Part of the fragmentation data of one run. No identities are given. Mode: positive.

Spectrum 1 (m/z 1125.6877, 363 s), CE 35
# Dominant, > 50 %
1066.607
# Major, 15–50 %
1067.638 1106.640
# Minor, 4–15 %
995.679 1107.655
# Trace, ≤ 4 %
864.551 949.597 994.817 996.669 1038.740 1039.699 1062.664 1096.657 1097.626

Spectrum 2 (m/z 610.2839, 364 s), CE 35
# Dominant, > 50 %
397.274 448.247
# Major, 15–50 %
398.297 449.233 577.293
# Minor, 4–15 %
195.115 236.150 365.234 368.184 436.168 578.417
# Trace, ≤ 4 %
366.155 369.290 592.249

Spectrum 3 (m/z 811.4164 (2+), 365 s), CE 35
# Dominant, > 50 %
680.104 736.347 736.999
# Major, 15–50 %
666.138 788.529 1164.501 1165.571
# Minor, 4–15 %
680.947 722.399 723.212 787.780 793.256 1065.455 1066.423

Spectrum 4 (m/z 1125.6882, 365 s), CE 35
# Dominant, > 50 %
1066.589
# Major, 15–50 %
1067.637 1106.684
# Minor, 4–15 %
995.731 1107.714
# Trace, ≤ 4 %
864.564 899.676 995.091 996.645 1038.738 1039.739 1062.689 1096.682 1097.759

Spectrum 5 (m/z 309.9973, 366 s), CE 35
# Dominant, > 50 %
246.071 281.953
# Major, 15–50 %
204.011 244.067 267.952
# Minor, 4–15 %
177.106 201.994 208.178 209.150 245.165 247.048
# Trace, ≤ 4 %
175.003 210.166 211.183

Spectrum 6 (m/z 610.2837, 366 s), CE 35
# Dominant, > 50 %
397.243 448.229
# Major, 15–50 %
398.298 449.285 577.303
# Minor, 4–15 %
195.114 236.285 365.249 366.256 368.238 436.218 578.292
# Trace, ≤ 4 %
224.287 437.299

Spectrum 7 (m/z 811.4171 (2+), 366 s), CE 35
# Dominant, > 50 %
736.705
# Major, 15–50 %
679.811 680.488 737.456 788.492
# Minor, 4–15 %
666.150 722.726 723.474 793.201 793.997 1066.471 1164.595 1165.553 1222.608

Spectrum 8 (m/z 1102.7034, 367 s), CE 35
# Dominant, > 50 %
665.244
# Major, 15–50 %
485.311 486.316 647.252 648.278 666.293 1043.442 1083.587 1084.598
# Minor, 4–15 %
339.259 607.232 891.469 892.463 1044.487

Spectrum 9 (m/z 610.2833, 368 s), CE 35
# Dominant, > 50 %
397.284 448.240
# Major, 15–50 %
398.305 436.201 449.217 577.286
# Minor, 4–15 %
195.150 236.118 365.232 368.284 437.292 578.409 592.297
# Trace, ≤ 4 %
366.290

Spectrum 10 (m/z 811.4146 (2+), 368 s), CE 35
# Dominant, > 50 %
680.152 736.951
# Major, 15–50 %
722.790 736.319 788.419 1164.569 1165.538
# Minor, 4–15 %
665.858 666.582 680.957 793.778 1065.495 1066.504 1222.537

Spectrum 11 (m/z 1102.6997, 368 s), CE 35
# Dominant, > 50 %
665.248 666.311
# Major, 15–50 %
485.320 486.249 647.273 648.301 1043.921 1083.699 1084.574
# Minor, 4–15 %
339.251 607.281 608.355 892.459 1044.582

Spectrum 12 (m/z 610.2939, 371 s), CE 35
# Dominant, > 50 %
397.251 448.233
# Major, 15–50 %
398.228 449.315 577.262
# Minor, 4–15 %
195.121 236.145 365.213 366.284 368.163 436.195 578.387
# Trace, ≤ 4 %
437.269 592.354

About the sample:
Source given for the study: Brassica oleracea var. capitata
Instrument: LTQ-FT (Thermo Fisher Scientific)
Run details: organism: Brassica oleracea var. capitata; cultivar: Teruyoshi; tissue: leaf
Project: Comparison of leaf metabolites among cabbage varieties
